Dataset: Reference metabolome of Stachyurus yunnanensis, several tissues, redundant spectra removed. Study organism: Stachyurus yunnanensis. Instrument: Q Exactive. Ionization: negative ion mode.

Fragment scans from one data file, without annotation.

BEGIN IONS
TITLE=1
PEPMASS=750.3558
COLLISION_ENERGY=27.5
61.988 100
END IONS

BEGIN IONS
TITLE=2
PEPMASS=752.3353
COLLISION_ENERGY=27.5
61.988 100
END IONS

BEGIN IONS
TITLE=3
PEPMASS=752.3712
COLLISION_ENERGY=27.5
61.988 100
END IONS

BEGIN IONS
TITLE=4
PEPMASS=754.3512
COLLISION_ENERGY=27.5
61.988 100
END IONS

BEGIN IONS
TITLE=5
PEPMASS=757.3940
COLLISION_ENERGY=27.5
55.921 19
59.014 25
61.988 100
78.959 25
225.113 40
277.218 35
535.279 24
573.692 26
649.978 22
721.422 30
END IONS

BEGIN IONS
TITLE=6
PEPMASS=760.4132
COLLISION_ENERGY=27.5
61.988 100
END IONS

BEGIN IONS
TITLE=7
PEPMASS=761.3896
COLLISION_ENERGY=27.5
61.988 90
78.959 10
116.929 5
197.119 100
235.082 6
253.093 13
255.233 6
291.197 98
293.214 10
300.999 5
END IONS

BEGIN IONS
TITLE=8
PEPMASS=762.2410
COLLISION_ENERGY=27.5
61.988 100
END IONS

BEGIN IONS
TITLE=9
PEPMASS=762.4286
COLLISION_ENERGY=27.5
61.988 100
END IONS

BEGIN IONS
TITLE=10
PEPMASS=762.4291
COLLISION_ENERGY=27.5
61.988 100
END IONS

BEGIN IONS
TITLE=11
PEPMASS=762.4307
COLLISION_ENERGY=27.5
61.988 100
END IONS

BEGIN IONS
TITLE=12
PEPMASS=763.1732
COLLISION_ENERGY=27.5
71.014 3
123.009 8
124.017 4
125.025 15
151.004 7
169.014 21
313.055 4
443.120 100
444.123 4
END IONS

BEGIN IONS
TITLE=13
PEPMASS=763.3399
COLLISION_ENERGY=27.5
60.993 17
88.988 100
END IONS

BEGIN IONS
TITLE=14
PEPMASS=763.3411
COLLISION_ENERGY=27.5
59.014 4
60.993 18
61.988 7
88.988 100
89.025 5
209.119 4
END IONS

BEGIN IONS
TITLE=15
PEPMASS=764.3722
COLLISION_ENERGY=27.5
61.988 100
END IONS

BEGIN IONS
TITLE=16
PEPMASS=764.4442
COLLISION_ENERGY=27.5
61.988 100
80.965 4
END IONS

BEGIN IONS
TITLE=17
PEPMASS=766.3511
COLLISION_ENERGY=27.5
61.988 100
END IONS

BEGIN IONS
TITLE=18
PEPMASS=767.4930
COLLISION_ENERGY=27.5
60.993 17
88.988 100
89.024 6
END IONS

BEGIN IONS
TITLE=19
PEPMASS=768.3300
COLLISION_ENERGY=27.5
61.988 100
96.960 19
END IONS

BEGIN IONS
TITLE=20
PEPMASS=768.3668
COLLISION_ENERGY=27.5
61.988 100
END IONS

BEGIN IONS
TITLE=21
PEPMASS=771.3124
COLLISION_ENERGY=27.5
79.957 4
96.960 100
265.076 3
END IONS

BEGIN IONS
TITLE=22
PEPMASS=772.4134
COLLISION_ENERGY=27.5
61.988 100
END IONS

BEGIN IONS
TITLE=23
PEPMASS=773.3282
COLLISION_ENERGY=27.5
78.959 4
79.957 3
96.960 100
END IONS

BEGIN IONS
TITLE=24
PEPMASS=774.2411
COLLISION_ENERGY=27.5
61.988 100
END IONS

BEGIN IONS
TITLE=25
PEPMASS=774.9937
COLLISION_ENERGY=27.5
59.014 95
159.015 25
174.992 33
201.026 35
217.003 100
317.005 22
330.844 16
332.982 17
374.993 18
632.842 19
END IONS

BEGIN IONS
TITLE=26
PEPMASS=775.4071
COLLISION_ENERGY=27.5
59.014 31
61.988 61
207.102 46
209.118 100
211.134 48
227.129 76
253.093 46
291.198 88
293.213 87
775.404 44
END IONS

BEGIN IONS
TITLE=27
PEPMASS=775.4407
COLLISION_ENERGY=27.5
61.988 100
80.046 83
173.021 84
735.975 91
END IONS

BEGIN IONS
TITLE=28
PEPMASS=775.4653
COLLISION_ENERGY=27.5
78.959 5
79.957 4
96.960 100
END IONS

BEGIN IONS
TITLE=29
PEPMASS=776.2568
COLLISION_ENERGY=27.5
61.988 100
END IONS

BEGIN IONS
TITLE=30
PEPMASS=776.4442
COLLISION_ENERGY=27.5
61.988 100
END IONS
